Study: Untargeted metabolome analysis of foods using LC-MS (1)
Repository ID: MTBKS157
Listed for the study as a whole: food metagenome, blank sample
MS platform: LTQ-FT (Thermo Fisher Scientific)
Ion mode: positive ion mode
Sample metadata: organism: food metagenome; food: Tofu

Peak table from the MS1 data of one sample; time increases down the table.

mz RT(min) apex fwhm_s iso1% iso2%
922.161 12.37 4.0e4 18 - -
620.197 12.37 3.3e4 18 - -
588.176 12.37 3.2e4 22 - -
649.091 12.37 3.0e4 15 - -
411.123 12.37 2.4e4 15 - -
1124.102 12.37 2.3e4 57 - -
635.098 12.37 2.1e4 12 - -
930.291 12.41 8.8e4 22 32 -
891.223 12.41 7.3e4 21 - -
580.047 12.41 6.1e4 18 49 -
923.170 12.41 5.3e4 15 - -
617.030 12.41 3.8e4 18 - -
330.118 12.41 3.2e4 12 - -
325.042 12.41 2.8e4 15 - -
577.645 12.41 2.5e4 15 - -
551.088 12.41 2.2e4 15 - -
286.053 12.46 6.5e4 24 - -
682.098 12.46 5.0e4 24 - -
275.102 12.46 3.4e4 12 - -
138.055 12.46 2.9e4 15 - -
652.116 12.51 5.5e4 19 - -
684.255 12.57 1.2e5 55 30 12
580.157 12.57 4.4e4 16 - -
696.080 12.57 3.8e4 31 - -
330.093 12.68 9.1e4 13 - -
291.129 12.68 7.5e4 13 - -
364.065 12.73 6.8e4 15 - -
707.158 12.73 3.3e4 22 - -
277.103 12.73 2.9e4 12 - -
690.214 12.73 2.7e4 33 - -
619.217 12.73 2.3e4 12 - -
1030.284 12.73 1.9e4 15 - -
337.089 12.79 2.5e4 8 - -
829.282 12.79 2.3e4 23 - -
527.159 12.82 2.5e4 28 - -
678.245 12.86 1.4e5 15 27 -
437.139 12.86 4.3e4 18 - -
530.207 12.86 3.0e4 15 - -
858.307 12.86 2.7e4 11 - -
544.134 12.86 1.9e4 27 - -
174.076 12.91 1.3e5 15 - -
486.181 12.91 4.9e4 13 - -
500.197 12.91 3.3e4 13 - -
575.228 12.96 5.7e4 14 - -
286.150 12.96 4.5e4 16 - -
233.113 12.96 2.4e4 11 - -
757.126 12.96 1.9e4 37 - -
558.087 13.08 3.6e4 20 - -
396.034 13.08 2.8e4 37 - -
720.139 13.08 2.7e4 24 - -
546.090 13.08 2.2e4 17 - -
739.156 13.08 2.0e4 27 - -
395.997 13.13 4.9e4 10 - -
433.018 13.13 2.5e4 47 - -
240.051 13.13 1.9e4 37 - -
931.185 13.19 2.1e4 17 - -
784.306 13.25 1.3e5 10 - -
242.982 13.25 8.0e4 17 - -
536.890 13.25 4.9e4 14 - -
912.165 13.25 4.3e4 16 - -
332.977 13.25 3.8e4 17 - -
348.070 13.30 8.5e4 10 - -
682.909 13.30 5.2e4 23 - -
751.125 13.30 3.6e4 32 - -
586.067 13.30 2.3e4 17 - -
275.134 13.30 2.2e4 14 - -
329.006 13.36 9.8e4 32 - -
683.919 13.36 7.7e4 19 - -
287.979 13.36 4.0e4 23 - -
333.986 13.36 1.9e4 37 - -
193.034 13.43 1.3e5 12 - -
875.943 13.43 1.3e5 16 - -
274.103 13.43 1.2e5 19 - -
874.944 13.43 1.1e5 23 - -
677.020 13.43 8.2e4 16 - -
962.235 13.43 8.1e4 23 - -
330.059 13.43 7.8e4 16 - -
612.646 13.43 7.7e4 16 - -
517.718 13.43 7.7e4 19 - -
967.403 13.43 7.7e4 19 - -
519.211 13.43 7.6e4 16 - -
562.949 13.43 6.5e4 19 - -
959.678 13.43 6.4e4 22 - -
561.197 13.43 6.3e4 22 - -
436.986 13.43 3.3e4 23 - -
423.017 13.50 7.8e4 15 - -
435.977 13.50 7.7e4 19 - -
215.016 13.50 6.8e4 26 - -
964.822 13.50 4.7e4 36 - -
348.129 13.50 4.6e4 11 - -
560.320 13.50 2.8e4 33 - -
613.691 13.50 2.2e4 19 - -
409.018 13.56 1.1e5 22 - -
407.026 13.56 8.4e4 22 - -
645.215 13.68 4.2e4 28 - -
451.988 13.68 2.9e4 15 - -
557.118 13.72 2.9e4 82 - -
523.095 13.77 6.9e4 40 22 -
221.092 13.77 2.4e4 20 - -
798.322 14.01 1.2e5 17 35 -
616.234 14.01 3.7e4 17 - -
636.269 14.01 3.5e4 13 - -
307.186 14.01 2.9e4 17 - -
522.378 14.01 2.9e4 17 39 -
360.149 14.27 1.3e5 146 13 -
522.202 14.31 3.1e4 99 20 -
684.254 14.43 1.6e5 169 - -
690.213 14.43 1.8e4 113 - -
798.322 14.48 1.1e5 22 39 9
636.270 14.48 3.0e4 22 - -
685.257 14.64 4.3e4 169 34 -
226.011 15.28 2.4e4 55 - -
413.058 15.28 2.1e4 44 21 -
188.055 15.32 2.2e4 58 - -
568.126 15.32 2.0e4 61 26 -
720.138 16.59 2.3e4 11 38 -
348.070 17.99 8.8e4 22 10 -
664.114 18.60 2.2e4 15 - -
588.060 18.66 6.0e4 27 - -
589.067 18.72 6.1e4 17 20 -
329.006 18.72 2.7e4 38 - -
913.174 18.72 2.4e4 29 - -
287.980 18.72 2.2e4 22 - -
599.056 18.76 9.5e4 15 - -
230.990 18.76 7.5e4 18 - -
385.060 18.76 7.1e4 10 - -
348.070 18.76 5.2e4 10 - -
601.049 18.76 2.8e4 15 - -
215.016 18.76 2.4e4 15 - -
750.199 18.76 2.2e4 28 - -
409.018 18.82 1.0e5 22 - -
843.091 18.82 3.3e4 19 - -
677.018 18.82 3.2e4 22 - -
562.070 18.82 3.1e4 22 - -
561.193 18.82 3.0e4 22 - -
612.643 18.82 2.9e4 19 - -
964.822 18.82 2.9e4 19 - -
747.090 18.82 2.6e4 22 - -
517.717 18.82 2.5e4 19 - -
962.233 18.82 2.5e4 18 - -
673.220 18.82 2.0e4 22 - -
481.134 18.82 1.8e4 32 - -
374.107 18.89 1.5e5 12 - -
182.081 18.89 1.1e5 12 - -
256.092 18.89 1.1e5 16 - -
324.128 18.96 6.2e4 12 - -
221.092 18.96 3.4e4 12 - -
686.250 18.96 2.0e4 25 - -
474.217 19.03 7.0e4 13 - -
798.322 19.03 6.1e4 10 39 -
241.154 19.13 1.9e4 33 - -
705.183 19.29 2.8e4 82 - -
381.078 19.34 2.9e4 82 - -
360.149 19.39 6.1e4 132 14 -
284.098 19.58 1.3e5 15 11 -
188.055 19.58 5.3e4 17 - -
413.059 19.58 2.7e4 15 - -
574.127 19.68 1.8e4 12 - -
319.149 19.72 7.2e4 15 13 -
798.320 19.83 9.1e4 20 34 12
522.377 19.83 3.0e4 20 27 -
636.269 19.83 2.3e4 20 21 -
420.185 19.83 2.2e4 17 - -
474.217 19.87 1.3e5 20 20 5
416.118 19.92 3.9e4 25 20 -
219.079 20.34 1.0e5 20 8 5
437.151 20.34 5.3e4 20 18 8
336.122 20.34 2.8e4 20 - -
609.355 20.39 2.6e4 26 34 -
977.342 20.93 2.7e4 98 48 18
653.238 21.16 5.8e4 120 32 -
254.161 21.79 2.6e4 25 - -
599.207 22.21 3.9e4 122 30 7
322.128 22.25 2.6e4 22 - -
621.238 22.63 9.7e4 72 34 9
324.206 22.67 4.2e4 1305 - -
529.569 22.82 2.1e4 18 93 -
595.198 22.89 3.9e4 18 28 -
285.082 22.96 2.1e4 18 - -
569.897 23.20 4.4e4 22 - -
570.098 23.20 4.0e4 18 - -
569.696 23.20 2.7e4 27 - -
570.298 23.20 2.2e4 18 - -
611.932 23.37 3.8e4 14 92 -
601.780 23.77 3.5e4 18 57 -
584.502 23.95 1.9e4 13 - -
523.095 24.26 1.9e4 18 - -
518.470 24.33 8.0e4 20 - -
518.670 24.33 5.5e4 20 - -
518.269 24.33 5.2e4 24 - -
647.836 24.33 4.5e4 24 42 -
647.585 24.33 3.6e4 20 103 -
518.871 24.33 2.5e4 20 - -
348.130 24.42 3.1e4 24 - -
166.086 24.77 3.0e4 47 9 -
552.141 24.83 5.6e4 21 22 -
697.959 25.01 9.8e4 19 103 -
476.175 25.29 3.5e4 20 - -
668.949 25.29 1.9e4 15 97 -
499.155 25.60 3.7e4 18 27 -
608.255 25.67 3.6e4 16 55 -
413.164 25.91 2.9e4 16 17 -
334.149 26.15 3.2e4 24 13 -
289.091 26.24 1.5e5 25 14 -
599.157 26.27 1.1e5 14 28 5
615.130 26.27 4.1e4 11 27 -
327.047 26.30 2.7e4 20 - -
556.362 26.48 4.1e4 25 37 -
658.778 26.48 3.1e4 23 78 -
207.112 26.48 2.3e4 27 - -
578.243 26.54 2.3e4 17 - -
385.196 26.58 3.6e4 25 - -
736.301 26.80 1.1e5 21 105 -
382.170 26.93 2.1e4 19 - -
421.133 26.97 1.9e4 22 - -
707.292 27.24 2.5e4 14 108 -
624.286 27.24 1.8e4 27 25 -
391.086 27.31 2.8e4 27 13 -
917.374 27.36 4.9e4 17 49 -
701.202 27.47 2.3e4 34 31 -
675.154 27.56 2.3e4 28 37 -
538.167 27.56 2.1e4 22 - -
931.353 27.61 5.3e4 19 52 -
985.273 27.61 2.5e4 30 - -
774.643 27.73 5.8e4 16 131 -
220.118 28.06 5.3e4 28 11 -
624.258 28.10 3.2e4 13 72 -
812.987 28.10 2.8e4 15 110 -
384.114 28.18 7.2e4 16 15 -
413.201 28.24 3.1e4 21 18 -
361.076 28.28 3.3e4 32 17 -
743.160 28.79 6.1e4 19 - -
742.960 28.79 5.9e4 19 - -
485.139 28.79 5.5e4 20 25 -
743.362 28.79 5.3e4 19 - -
619.302 28.79 4.8e4 19 71 -
619.469 28.79 4.7e4 19 - -
742.759 28.79 3.4e4 15 - -
743.562 28.79 2.7e4 19 - -
619.137 28.79 2.3e4 15 - -
526.271 28.88 7.0e4 14 - -
768.970 29.16 2.3e4 11 - -
769.170 29.16 2.1e4 11 - -
786.336 29.50 2.2e4 14 - -
440.165 29.50 2.2e4 25 - -
753.646 29.62 3.5e4 15 - -
545.280 29.62 3.4e4 23 - -
753.788 29.62 2.4e4 19 - -
659.690 29.62 2.2e4 12 - -
753.929 29.62 2.0e4 19 - -
753.504 29.62 1.9e4 15 - -
361.076 29.76 2.8e4 25 - -
735.032 29.96 2.5e4 10 126 -
675.490 29.96 1.9e4 13 - -
373.076 29.96 1.9e4 44 - -
391.086 30.07 9.3e4 31 17 3
408.112 30.07 4.6e4 32 15 -
337.198 30.29 4.8e4 20 15 -
794.546 30.34 2.1e4 15 - -
795.972 30.54 1.6e5 16 - -
795.372 30.54 1.0e5 16 - -
796.174 30.54 8.2e4 16 - -
357.081 30.65 2.1e4 37 - -
791.368 30.74 8.1e4 18 - -
791.510 30.74 7.9e4 18 - -
923.262 30.74 7.6e4 18 - -
791.224 30.74 6.8e4 18 - -
434.165 30.74 2.3e4 63 - -
535.015 31.04 8.9e4 14 - -
534.764 31.04 7.3e4 32 79 -
391.087 31.11 6.2e4 21 19 -
199.988 31.11 3.6e4 35 - -
227.983 31.11 2.7e4 35 - -
373.076 31.11 2.0e4 21 - -
408.113 31.18 2.3e4 21 - -
638.886 31.18 2.0e4 15 - -
378.139 31.22 5.5e4 31 18 -
592.273 31.37 2.6e4 22 - -
684.346 31.47 4.5e4 19 - -
684.547 31.47 3.9e4 19 - -
684.747 31.47 2.9e4 19 - -
582.330 31.47 1.9e4 19 - -
434.165 31.60 9.9e4 22 21 5
361.076 31.60 5.2e4 28 14 -
378.103 31.60 2.0e4 32 - -
620.534 31.65 2.7e4 22 - -
791.764 31.73 4.3e4 18 - -
791.963 31.73 4.0e4 22 - -
792.166 31.73 3.2e4 22 - -
792.365 31.73 2.6e4 13 - -
620.282 31.73 2.2e4 13 107 -
659.972 31.73 2.0e4 13 90 -
406.164 31.83 4.4e4 28 14 -
357.081 31.83 3.4e4 21 - -
474.172 31.83 3.0e4 21 - -
374.108 31.83 1.8e4 24 - -
726.351 31.91 4.5e4 20 104 -
367.149 31.91 2.4e4 30 - -
397.171 31.91 2.4e4 25 - -
538.634 31.91 2.1e4 24 - -
378.139 32.00 8.1e4 19 - -
261.144 32.00 6.6e4 25 - -
688.374 32.07 2.3e4 19 - -
615.561 32.15 1.1e5 17 - -
615.311 32.15 9.6e4 17 74 -
616.062 32.15 3.5e4 14 - -
408.179 32.28 2.2e4 20 - -
573.051 32.34 3.1e4 16 - -
849.393 32.41 7.8e4 18 - -
849.594 32.41 7.8e4 18 - -
849.193 32.41 7.2e4 18 - -
206.100 32.41 5.4e4 28 - -
409.186 32.41 5.3e4 21 23 -
849.796 32.41 5.2e4 18 - -
707.995 32.41 5.1e4 18 - -
707.830 32.41 4.1e4 14 - -
440.909 32.41 3.3e4 13 71 -
601.259 32.49 1.4e5 21 28 -
397.170 32.49 5.1e4 21 - -
565.167 32.58 4.6e4 18 22 -
361.076 32.58 4.4e4 25 - -
406.163 32.64 1.3e5 16 18 -
769.263 32.64 4.3e4 16 - -
623.207 32.64 2.2e4 19 36 -
783.259 32.70 7.1e4 34 44 11
693.155 32.70 3.8e4 18 - -
692.956 32.70 3.7e4 10 - -
693.355 32.70 2.6e4 18 - -
579.170 32.76 1.2e5 23 27 6
391.087 32.76 1.0e5 23 17 -
408.113 32.76 3.8e4 23 14 -
577.485 32.87 3.2e4 15 - -
721.852 32.87 3.1e4 15 - -
312.107 32.87 2.9e4 29 - -
577.685 32.87 2.5e4 15 - -
601.259 33.00 7.9e4 23 34 -
720.347 33.00 5.4e4 25 107 -
339.190 33.12 2.7e4 22 - -
665.291 33.19 4.7e4 19 - -
614.737 33.19 3.5e4 31 - -
1381.133 33.19 2.1e4 19 - -
560.321 33.19 2.0e4 25 - -
769.264 33.23 1.4e5 19 41 -
188.070 33.23 1.3e5 22 - -
246.123 33.23 1.2e5 19 15 -
595.373 33.23 6.5e4 34 45 -
780.366 33.23 4.7e4 12 - -
964.823 33.23 4.3e4 25 - -
870.277 33.23 3.1e4 12 - -
516.973 33.23 2.5e4 28 - -
562.071 33.23 2.5e4 40 - -
673.221 33.23 2.5e4 22 - -
967.404 33.23 2.4e4 25 - -
959.673 33.23 2.3e4 28 - -
610.567 33.23 2.1e4 40 - -
613.689 33.23 2.0e4 14 - -
517.716 33.28 2.8e4 31 - -
519.209 33.28 2.6e4 28 - -
565.173 33.28 2.6e4 25 - -
747.092 33.28 2.5e4 31 - -
677.020 33.28 2.4e4 31 - -
624.291 33.28 2.3e4 17 - -
1120.605 33.28 2.3e4 31 - -
453.297 33.28 2.2e4 19 - -
516.197 33.37 4.2e4 42 25 -
623.206 33.43 4.2e4 12 - -
595.176 33.47 9.4e4 19 29 -
397.170 33.47 4.7e4 16 - -
357.081 33.47 3.6e4 19 - -
375.092 33.47 3.2e4 19 - -
751.697 33.47 2.9e4 16 - -
615.274 33.47 2.6e4 19 - -
379.159 33.52 3.6e4 16 - -
751.529 33.52 2.9e4 12 - -
414.196 33.52 2.4e4 12 - -
783.260 33.57 9.7e4 13 48 -
391.087 33.57 9.2e4 16 - -
559.309 33.57 3.2e4 20 - -
408.113 33.57 3.0e4 13 - -
770.574 33.63 3.1e4 14 - -
641.819 33.69 7.0e4 13 - -
641.979 33.69 6.7e4 14 - -
770.178 33.69 5.9e4 17 - -
769.972 33.69 5.4e4 14 - -
770.371 33.69 5.0e4 14 - -
312.107 33.69 3.6e4 20 - -
642.481 33.69 2.4e4 14 - -
769.267 33.75 3.0e4 20 73 -
490.265 33.75 3.0e4 16 - -
943.325 33.81 1.2e5 13 41 19
565.177 33.81 1.1e5 16 - -
906.433 33.81 8.8e4 16 47 -
499.125 33.81 6.1e4 24 24 -
306.170 33.81 6.0e4 21 19 -
483.162 33.81 4.8e4 21 - -
835.392 33.81 4.2e4 21 88 -
716.340 33.81 3.7e4 13 - -
913.365 33.81 3.6e4 13 - -
467.188 33.81 2.8e4 21 - -
561.731 33.81 2.6e4 13 - -
